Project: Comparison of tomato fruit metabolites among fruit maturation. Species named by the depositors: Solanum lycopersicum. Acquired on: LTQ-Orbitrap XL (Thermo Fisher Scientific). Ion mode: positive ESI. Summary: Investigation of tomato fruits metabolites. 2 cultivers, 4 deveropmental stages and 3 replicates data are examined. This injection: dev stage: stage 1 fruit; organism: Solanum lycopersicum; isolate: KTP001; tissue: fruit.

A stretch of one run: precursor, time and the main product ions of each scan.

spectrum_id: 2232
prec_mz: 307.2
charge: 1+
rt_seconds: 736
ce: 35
data:
  113.9: 14
  115.0: 10
  157.1: 3
  177.0: 7
  244.0: 2
  247.1: 6
  248.1: 3
  265.1: 5
  279.9: 3
  290.1: 100
  307.1: 33

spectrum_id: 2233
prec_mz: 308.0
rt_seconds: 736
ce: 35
data:
  113.9: 16
  114.9: 18
  115.9: 3
  157.0: 3
  176.9: 7
  178.0: 4
  202.0: 7
  244.0: 27
  245.1: 4
  247.1: 3
  248.1: 7
  249.1: 4
  265.2: 6
  266.0: 17
  280.0: 46
  290.1: 63
  291.1: 100
  308.1: 46

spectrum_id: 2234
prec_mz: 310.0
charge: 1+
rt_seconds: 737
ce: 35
data:
  114.0: 7
  176.9: 2
  202.0: 4
  203.8: 11
  208.1: 4
  209.0: 4
  244.0: 15
  245.2: 3
  246.0: 34
  247.1: 8
  251.1: 2
  265.0: 3
  267.8: 37
  281.9: 100
  292.0: 9
  293.2: 4
  309.9: 61

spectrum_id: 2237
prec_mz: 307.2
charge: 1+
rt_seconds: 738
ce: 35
data:
  113.9: 12
  114.9: 11
  177.0: 7
  247.1: 5
  248.1: 4
  265.1: 5
  280.0: 3
  290.0: 100
  291.1: 3
  307.1: 30

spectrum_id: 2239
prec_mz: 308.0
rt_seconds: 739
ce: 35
data:
  113.9: 11
  114.9: 15
  116.0: 4
  157.1: 3
  177.0: 5
  178.0: 4
  202.0: 4
  243.9: 17
  247.1: 2
  248.1: 7
  249.1: 3
  265.3: 4
  266.0: 14
  279.9: 25
  290.1: 39
  291.1: 100
  308.1: 39

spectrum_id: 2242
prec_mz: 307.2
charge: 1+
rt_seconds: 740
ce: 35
data:
  113.9: 13
  114.9: 11
  157.0: 2
  177.1: 7
  247.1: 5
  248.1: 4
  265.1: 5
  290.1: 100
  291.2: 3
  307.1: 32

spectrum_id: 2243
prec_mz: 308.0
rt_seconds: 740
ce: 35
data:
  114.0: 15
  114.9: 16
  115.9: 5
  157.0: 3
  177.0: 5
  178.0: 4
  201.9: 4
  244.0: 12
  245.1: 2
  247.2: 3
  248.1: 7
  249.1: 3
  265.3: 4
  266.0: 10
  280.0: 22
  290.1: 54
  291.1: 100
  308.2: 36

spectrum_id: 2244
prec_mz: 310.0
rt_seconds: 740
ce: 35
data:
  114.0: 7
  202.0: 5
  203.9: 9
  208.1: 4
  209.0: 3
  244.0: 17
  244.9: 2
  245.9: 41
  247.0: 5
  265.2: 3
  267.9: 40
  281.9: 100
  292.0: 9
  293.1: 4
  309.8: 59

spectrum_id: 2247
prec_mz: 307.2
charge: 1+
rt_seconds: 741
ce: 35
data:
  113.9: 13
  115.0: 11
  157.0: 2
  177.0: 7
  247.1: 5
  248.1: 4
  265.1: 5
  290.1: 100
  291.1: 3
  307.1: 32

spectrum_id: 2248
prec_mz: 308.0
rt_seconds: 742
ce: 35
data:
  113.9: 15
  115.0: 17
  116.0: 4
  157.1: 2
  177.0: 5
  178.0: 5
  201.9: 4
  244.0: 13
  247.1: 3
  248.1: 7
  249.2: 3
  265.2: 4
  266.0: 11
  280.0: 24
  290.1: 46
  291.1: 100
  308.1: 38

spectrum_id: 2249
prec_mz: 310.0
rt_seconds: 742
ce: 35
data:
  113.9: 4
  201.9: 6
  203.9: 9
  208.1: 2
  208.9: 3
  243.9: 16
  244.9: 3
  245.9: 34
  247.0: 6
  265.0: 3
  267.8: 39
  281.9: 100
  292.0: 7
  293.0: 5
  310.0: 63

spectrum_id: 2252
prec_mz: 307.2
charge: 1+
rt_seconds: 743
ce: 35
data:
  114.0: 14
  114.9: 10
  157.0: 3
  177.0: 8
  247.1: 4
  248.1: 4
  265.1: 4
  290.1: 100
  307.1: 32

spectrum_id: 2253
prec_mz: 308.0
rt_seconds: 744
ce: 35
data:
  113.9: 15
  114.9: 16
  115.9: 4
  157.1: 3
  177.0: 5
  178.0: 4
  202.0: 4
  243.9: 17
  248.1: 7
  249.1: 3
  265.3: 5
  266.0: 12
  280.0: 25
  290.1: 48
  291.2: 100
  308.1: 37

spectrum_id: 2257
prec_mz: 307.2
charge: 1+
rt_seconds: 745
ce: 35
data:
  114.0: 13
  115.0: 10
  157.0: 3
  177.0: 8
  247.2: 6
  248.2: 4
  265.0: 5
  279.9: 2
  290.1: 100
  291.1: 2
  307.2: 32

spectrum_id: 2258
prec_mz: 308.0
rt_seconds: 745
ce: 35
data:
  113.9: 14
  115.0: 14
  116.0: 4
  157.0: 3
  176.9: 6
  178.0: 3
  202.0: 8
  208.0: 2
  209.0: 2
  244.0: 25
  245.1: 4
  247.2: 4
  248.1: 8
  249.2: 3
  265.2: 4
  265.9: 18
  279.9: 41
  290.0: 52
  291.1: 100
  308.1: 47

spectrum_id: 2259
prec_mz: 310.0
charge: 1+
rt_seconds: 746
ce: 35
data:
  114.0: 6
  202.0: 4
  203.9: 11
  208.0: 5
  209.1: 3
  211.1: 3
  243.9: 20
  245.1: 4
  246.0: 37
  247.1: 6
  265.1: 3
  268.0: 37
  281.9: 100
  292.1: 9
  293.1: 3
  309.9: 69

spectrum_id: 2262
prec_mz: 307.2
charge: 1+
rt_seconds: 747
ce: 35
data:
  113.9: 11
  115.0: 10
  157.1: 3
  176.9: 7
  244.0: 3
  247.1: 5
  248.1: 4
  265.1: 5
  279.9: 5
  290.1: 100
  291.1: 3
  307.1: 34

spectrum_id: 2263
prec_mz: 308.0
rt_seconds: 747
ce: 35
data:
  113.9: 16
  114.9: 16
  116.0: 3
  176.9: 7
  178.0: 6
  201.9: 10
  208.9: 3
  244.0: 42
  245.1: 7
  247.2: 5
  248.1: 8
  249.0: 3
  265.8: 36
  279.9: 72
  290.1: 68
  291.1: 100
  308.0: 51

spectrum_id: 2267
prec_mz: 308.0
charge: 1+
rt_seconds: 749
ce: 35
data:
  113.9: 17
  114.9: 15
  116.0: 3
  157.1: 4
  174.9: 5
  176.9: 8
  178.0: 5
  178.9: 3
  201.9: 16
  207.9: 5
  209.0: 5
  244.0: 60
  245.0: 9
  247.2: 4
  248.1: 8
  249.1: 4
  265.2: 5
  265.9: 39
  271.9: 2
  280.0: 100
  290.1: 87
  291.2: 92
  308.0: 91

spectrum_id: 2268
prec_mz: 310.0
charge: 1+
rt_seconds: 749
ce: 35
data:
  113.9: 5
  201.9: 4
  203.9: 9
  208.0: 4
  209.2: 2
  244.0: 14
  245.1: 4
  246.0: 29
  247.0: 6
  267.9: 32
  268.9: 3
  282.0: 100
  292.0: 5
  309.9: 55

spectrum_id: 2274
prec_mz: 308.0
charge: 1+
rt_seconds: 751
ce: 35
data:
  114.0: 7
  115.0: 8
  116.1: 3
  157.0: 3
  174.9: 4
  177.0: 6
  178.9: 2
  179.9: 2
  201.9: 17
  208.1: 4
  209.0: 5
  244.0: 62
  245.0: 12
  247.0: 2
  248.0: 6
  265.9: 46
  272.9: 3
  279.9: 100
  280.9: 2
  289.5: 4
  290.1: 42
  291.2: 43
  308.1: 59

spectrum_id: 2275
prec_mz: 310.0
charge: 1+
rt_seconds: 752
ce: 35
data:
  113.8: 7
  202.0: 4
  203.9: 10
  208.1: 2
  208.9: 3
  224.9: 2
  243.9: 22
  245.3: 5
  246.0: 36
  247.0: 5
  265.0: 4
  267.8: 46
  269.0: 2
  281.9: 100
  292.0: 9
  293.0: 3
  310.0: 68

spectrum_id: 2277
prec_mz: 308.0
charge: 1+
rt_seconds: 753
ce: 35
data:
  114.0: 4
  114.9: 7
  174.8: 3
  178.9: 3
  180.1: 2
  201.8: 16
  208.0: 5
  209.1: 6
  243.9: 64
  245.0: 11
  247.0: 2
  248.2: 3
  249.3: 2
  265.8: 49
  271.8: 2
  279.9: 100
  289.5: 4
  290.2: 34
  291.1: 34
  302.1: 3
  308.0: 66

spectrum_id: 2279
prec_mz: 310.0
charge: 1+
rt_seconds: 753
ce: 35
data:
  114.0: 3
  202.0: 4
  203.9: 8
  208.1: 3
  209.1: 2
  244.0: 16
  245.1: 2
  246.0: 29
  247.0: 5
  265.0: 3
  267.9: 34
  281.9: 100
  291.9: 8
  293.1: 2
  309.9: 51

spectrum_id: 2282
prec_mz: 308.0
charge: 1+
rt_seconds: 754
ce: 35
data:
  113.9: 4
  115.0: 3
  174.9: 3
  180.0: 3
  202.0: 19
  208.0: 5
  209.1: 6
  237.9: 2
  244.0: 65
  244.9: 12
  265.8: 44
  271.7: 2
  272.7: 3
  279.9: 100
  280.9: 2
  289.6: 3
  290.2: 29
  291.2: 24
  308.1: 65

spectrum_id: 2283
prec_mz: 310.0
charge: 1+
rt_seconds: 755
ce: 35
data:
  114.0: 6
  177.0: 3
  201.9: 3
  203.9: 11
  208.0: 2
  209.0: 3
  211.0: 3
  244.0: 15
  245.9: 40
  247.0: 5
  267.9: 39
  281.9: 100
  292.1: 5
  309.9: 63

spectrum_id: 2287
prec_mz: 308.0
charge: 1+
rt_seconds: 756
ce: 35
data:
  174.8: 2
  201.9: 16
  208.1: 4
  208.9: 7
  238.0: 2
  244.0: 63
  245.0: 9
  249.2: 2
  265.9: 37
  266.9: 3
  273.0: 2
  279.9: 100
  290.1: 15
  291.1: 16
  308.0: 67

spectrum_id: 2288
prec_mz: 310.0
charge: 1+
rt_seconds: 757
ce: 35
data:
  113.9: 6
  201.8: 6
  203.9: 10
  208.1: 4
  209.0: 2
  244.0: 16
  245.1: 3
  246.0: 39
  247.0: 4
  265.0: 2
  267.9: 39
  282.0: 100
  292.1: 6
  309.9: 59

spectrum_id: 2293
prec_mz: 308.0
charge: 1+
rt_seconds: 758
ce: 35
data:
  175.0: 2
  201.9: 17
  207.9: 4
  209.0: 5
  244.0: 56
  245.0: 9
  265.8: 42
  267.1: 2
  279.9: 100
  280.9: 4
  290.1: 10
  291.1: 10
  307.9: 75

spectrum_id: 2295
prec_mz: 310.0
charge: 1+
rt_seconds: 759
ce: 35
data:
  113.9: 6
  175.0: 3
  176.8: 2
  201.9: 4
  203.9: 10
  208.0: 4
  244.1: 19
  245.2: 4
  246.0: 32
  247.1: 3
  267.8: 41
  281.9: 100
  292.0: 10
  309.9: 61

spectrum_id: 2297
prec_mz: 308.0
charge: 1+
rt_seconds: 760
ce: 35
data:
  174.9: 2
  179.1: 2
  202.0: 14
  208.0: 5
  208.9: 5
  244.0: 61
  245.0: 7
  265.8: 43
  273.1: 2
  279.9: 100
  281.0: 2
  290.1: 8
  291.0: 8
  307.9: 67

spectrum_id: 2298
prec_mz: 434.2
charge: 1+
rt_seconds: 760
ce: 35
data:
  126.9: 3
  132.9: 3
  145.0: 9
  147.0: 7
  159.0: 3
  163.0: 15
  165.0: 4
  189.0: 2
  199.0: 2
  201.0: 17
  217.0: 9
  219.0: 15
  223.0: 3
  231.0: 4
  237.1: 2
  240.4: 3
  241.1: 9
  249.0: 3
  255.0: 43
  258.9: 45
  276.8: 17
  284.9: 60
  294.8: 100
  302.0: 6
  416.8: 3

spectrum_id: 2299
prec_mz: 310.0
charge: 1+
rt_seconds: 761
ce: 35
data:
  113.9: 6
  202.0: 4
  203.8: 9
  208.0: 4
  209.1: 3
  244.0: 18
  245.9: 37
  246.9: 5
  265.0: 3
  267.9: 43
  281.9: 100
  292.1: 6
  310.0: 53

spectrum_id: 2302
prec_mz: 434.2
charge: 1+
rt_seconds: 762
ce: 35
data:
  126.9: 5
  132.8: 2
  144.9: 13
  147.0: 9
  159.0: 4
  163.0: 17
  164.9: 3
  189.0: 3
  199.0: 3
  201.0: 21
  217.0: 11
  219.1: 20
  223.0: 4
  231.0: 5
  236.9: 3
  241.0: 13
  249.1: 3
  255.0: 57
  258.4: 7
  259.0: 50
  266.9: 2
  276.9: 21
  284.9: 73
  294.4: 16
  295.0: 100
  302.1: 7
  416.8: 3

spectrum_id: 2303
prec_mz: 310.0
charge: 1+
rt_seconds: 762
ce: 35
data:
  114.0: 7
  201.9: 5
  203.9: 7
  207.9: 2
  208.9: 2
  243.9: 15
  245.9: 35
  246.9: 2
  265.1: 2
  267.9: 39
  281.9: 100
  291.9: 4
  309.9: 43

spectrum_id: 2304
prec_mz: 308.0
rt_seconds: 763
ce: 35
data:
  179.0: 2
  201.9: 16
  208.0: 5
  209.0: 5
  244.0: 64
  245.0: 9
  263.1: 2
  265.9: 52
  273.0: 3
  280.0: 100
  290.1: 9
  291.2: 4
  307.9: 64

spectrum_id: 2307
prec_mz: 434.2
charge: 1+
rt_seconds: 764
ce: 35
data:
  126.9: 4
  144.9: 7
  147.0: 5
  159.1: 2
  162.9: 16
  165.1: 3
  189.1: 3
  201.1: 16
  216.9: 8
  219.0: 18
  223.0: 4
  231.0: 4
  237.1: 3
  240.8: 12
  249.1: 2
  254.9: 41
  258.9: 43
  277.0: 12
  285.0: 59
  294.8: 100
  302.0: 6
  380.8: 2
  416.5: 4

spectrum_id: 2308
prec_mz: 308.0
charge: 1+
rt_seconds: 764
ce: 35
data:
  180.1: 2
  201.8: 16
  208.0: 3
  209.0: 7
  244.0: 59
  244.9: 11
  262.9: 3
  265.4: 3
  266.0: 41
  272.1: 2
  279.9: 100
  290.2: 12
  291.0: 7
  307.9: 58

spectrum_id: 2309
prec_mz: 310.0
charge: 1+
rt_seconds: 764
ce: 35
data:
  114.0: 4
  202.0: 5
  203.9: 9
  208.0: 2
  239.9: 2
  243.9: 16
  245.1: 2
  246.0: 32
  247.0: 6
  267.9: 39
  282.0: 100
  291.9: 5
  310.0: 57

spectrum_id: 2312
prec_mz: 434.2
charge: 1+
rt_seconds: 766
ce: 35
data:
  126.9: 3
  133.1: 3
  144.8: 10
  147.0: 8
  159.0: 2
  163.0: 14
  165.0: 4
  189.0: 2
  201.0: 18
  217.0: 10
  218.9: 15
  222.9: 3
  231.0: 4
  237.1: 4
  240.9: 10
  249.0: 2
  254.9: 49
  258.9: 48
  276.9: 17
  284.9: 61
  294.9: 100
  302.1: 7
  380.5: 2
  417.0: 2

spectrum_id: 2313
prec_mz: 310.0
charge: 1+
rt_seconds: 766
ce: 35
data:
  113.8: 5
  201.9: 6
  204.0: 9
  208.1: 3
  209.1: 3
  244.0: 17
  245.9: 32
  246.9: 6
  267.8: 41
  268.9: 2
  281.9: 100
  292.0: 8
  301.0: 3
  309.9: 60

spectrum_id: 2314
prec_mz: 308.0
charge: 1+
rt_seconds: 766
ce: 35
data:
  178.9: 2
  201.9: 16
  208.0: 4
  209.0: 5
  244.0: 52
  245.0: 11
  263.0: 2
  265.8: 46
  266.9: 3
  279.9: 100
  280.9: 3
  290.1: 11
  291.1: 6
  308.0: 63

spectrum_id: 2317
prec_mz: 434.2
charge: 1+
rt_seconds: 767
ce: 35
data:
  126.9: 2
  144.8: 10
  147.0: 6
  159.1: 4
  162.9: 14
  164.9: 3
  188.9: 4
  199.0: 3
  201.0: 14
  216.9: 10
  219.0: 15
  223.1: 2
  231.0: 4
  237.1: 3
  240.9: 12
  249.1: 4
  255.0: 44
  259.0: 48
  267.1: 2
  276.9: 18
  285.0: 62
  294.9: 100
  302.1: 6
  380.6: 3
  416.8: 4

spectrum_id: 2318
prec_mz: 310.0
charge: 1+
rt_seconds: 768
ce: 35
data:
  113.9: 5
  201.8: 4
  203.8: 14
  208.0: 2
  209.0: 4
  244.0: 16
  244.9: 3
  245.9: 33
  247.0: 5
  265.1: 3
  267.9: 39
  268.9: 2
  281.9: 100
  292.0: 6
  309.9: 59

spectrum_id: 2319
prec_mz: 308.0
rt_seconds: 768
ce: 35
data:
  174.9: 5
  179.0: 2
  180.0: 2
  201.9: 15
  208.0: 3
  208.9: 6
  243.9: 72
  245.0: 11
  265.8: 49
  271.9: 2
  279.9: 100
  281.0: 2
  290.0: 16
  291.0: 5
  307.9: 66

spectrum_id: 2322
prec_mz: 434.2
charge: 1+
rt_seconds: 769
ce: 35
data:
  127.0: 4
  144.9: 9
  147.0: 9
  159.0: 4
  162.9: 14
  165.0: 5
  189.0: 3
  198.9: 2
  201.0: 23
  216.9: 14
  219.0: 18
  223.0: 5
  230.9: 3
  237.0: 3
  241.0: 8
  249.1: 4
  254.9: 52
  259.0: 63
  276.2: 3
  276.8: 16
  284.9: 72
  294.4: 14
  295.0: 100
  302.1: 7
  380.6: 3
  398.7: 2
  416.2: 4
  417.0: 4

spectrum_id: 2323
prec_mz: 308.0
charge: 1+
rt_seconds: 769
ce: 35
data:
  174.9: 4
  201.9: 16
  208.0: 4
  208.9: 6
  243.9: 68
  245.0: 9
  265.8: 39
  272.9: 2
  280.0: 100
  289.3: 3
  290.1: 9
  291.2: 3
  308.0: 62

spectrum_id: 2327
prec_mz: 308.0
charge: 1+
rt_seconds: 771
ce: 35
data:
  174.9: 3
  179.1: 3
  180.0: 3
  202.0: 14
  208.0: 4
  209.0: 5
  244.0: 59
  245.1: 8
  265.8: 42
  272.9: 2
  279.9: 100
  280.8: 2
  290.1: 6
  291.1: 3
  307.9: 60

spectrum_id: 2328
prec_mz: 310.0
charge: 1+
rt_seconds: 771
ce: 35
data:
  114.1: 5
  176.8: 2
  201.9: 7
  203.9: 9
  208.0: 5
  209.0: 4
  244.0: 17
  245.0: 3
  246.0: 40
  247.1: 4
  265.1: 3
  267.9: 42
  281.9: 100
  292.0: 5
  309.9: 57

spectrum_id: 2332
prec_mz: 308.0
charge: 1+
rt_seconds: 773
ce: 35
data:
  174.9: 4
  179.0: 2
  180.0: 3
  201.9: 17
  208.0: 6
  209.0: 5
  244.0: 63
  245.0: 9
  263.0: 2
  265.8: 48
  279.9: 100
  290.1: 9
  291.1: 4
  308.0: 62

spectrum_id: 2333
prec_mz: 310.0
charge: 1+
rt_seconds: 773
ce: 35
data:
  113.8: 4
  201.9: 4
  203.9: 11
  208.1: 4
  209.0: 2
  239.9: 2
  244.0: 16
  245.1: 2
  245.9: 36
  247.1: 6
  265.0: 3
  267.8: 42
  281.9: 100
  292.0: 4
  309.9: 55
